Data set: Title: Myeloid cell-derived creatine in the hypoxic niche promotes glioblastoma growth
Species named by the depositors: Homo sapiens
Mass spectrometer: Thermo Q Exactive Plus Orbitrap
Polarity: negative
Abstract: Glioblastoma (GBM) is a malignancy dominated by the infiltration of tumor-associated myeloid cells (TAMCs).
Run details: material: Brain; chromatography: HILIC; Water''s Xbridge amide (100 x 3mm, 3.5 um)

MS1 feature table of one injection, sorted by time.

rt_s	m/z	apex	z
613	130.0473	1.6e5	-
615	195.0510	3.3e6	-
615	416.1411	2.8e6	-
615	194.0490	2.4e6	-
615	341.1091	2.3e6	1
615	212.0596	1.3e6	-
615	232.0937	1.3e6	-
615	189.0881	1.3e6	-
615	117.0193	1.2e6	-
615	170.0126	1.0e6	-
615	336.9710	9.8e5	-
615	280.0858	9.4e5	-
615	351.9822	8.6e5	-
615	83.0250	7.6e5	-
615	149.0461	6.0e5	-
615	281.1076	5.8e5	-
615	236.0773	5.3e5	-
615	387.1148	5.2e5	-
615	74.0423	5.0e5	-
615	75.0217	4.7e5	-
615	278.0884	4.4e5	-
615	137.0356	4.1e5	-
615	206.0669	3.9e5	-
615	172.9579	3.5e5	-
615	316.1517	3.3e5	-
615	135.9710	3.2e5	-
615	214.0580	3.1e5	-
615	488.2112	3.0e5	-
615	316.0627	2.9e5	-
615	215.0438	2.9e5	-
615	245.1142	2.8e5	-
615	100.0403	1.6e5	-
615	96.9696	1.6e5	-
616	180.0778	2.2e6	-
616	109.0042	2.0e6	-
616	261.0525	2.0e6	-
616	254.0047	1.3e6	-
616	151.0148	8.9e5	-
616	74.0269	8.4e5	-
616	136.0880	7.3e5	-
616	200.0330	6.5e5	-
616	185.0543	5.4e5	-
616	165.0224	5.3e5	-
616	131.9833	5.1e5	-
616	107.9964	4.8e5	-
616	268.1048	3.8e5	-
616	74.0416	3.4e5	-
616	430.1946	3.0e5	-
616	289.1151	2.6e5	-
616	190.0722	2.0e5	-
616	88.0040	1.6e5	-
618	246.0416	3.0e6	-
618	119.0169	2.4e6	-
618	199.0699	1.9e6	-
618	336.0081	1.3e6	-
618	286.1021	6.9e5	-
618	74.0226	6.0e5	-
618	224.0151	5.8e5	-
618	483.1333	3.2e5	-
618	197.0486	2.8e5	-
620	243.0387	2.8e6	-
620	402.0373	2.0e6	-
620	324.0789	1.5e6	-
620	306.9813	9.6e5	-
620	406.0824	8.5e5	-
620	270.1072	8.3e5	-
620	328.0450	7.3e5	-
620	484.0397	6.8e5	-
620	262.0809	6.8e5	-
620	388.9849	6.3e5	-
620	282.0572	6.1e5	-
620	571.0521	5.7e5	-
620	224.9781	5.0e5	-
620	157.0128	3.9e5	-
620	163.0248	3.6e5	-
622	266.0621	3.3e6	-
622	403.0003	2.8e6	-
622	325.0420	2.5e6	-
622	430.0686	1.6e6	-
622	407.0454	1.5e6	-
622	489.0480	1.2e6	-
622	203.0205	1.1e6	-
622	109.0406	8.2e5	-
622	230.0467	6.1e5	-
622	256.0916	4.7e5	-
622	125.0356	4.4e5	-
622	240.9920	4.3e5	-
622	326.1109	4.1e5	-
622	181.0349	2.3e5	-
624	348.0653	2.9e6	-
624	141.0616	1.8e6	-
624	331.0501	9.8e5	-
624	291.1309	9.4e5	-
624	145.0557	9.1e5	-
624	334.0499	7.2e5	-
624	167.0437	6.7e5	-
624	145.0693	4.4e5	-
624	411.0900	3.7e5	-
626	477.1189	2.3e6	-
626	637.0827	1.9e6	-
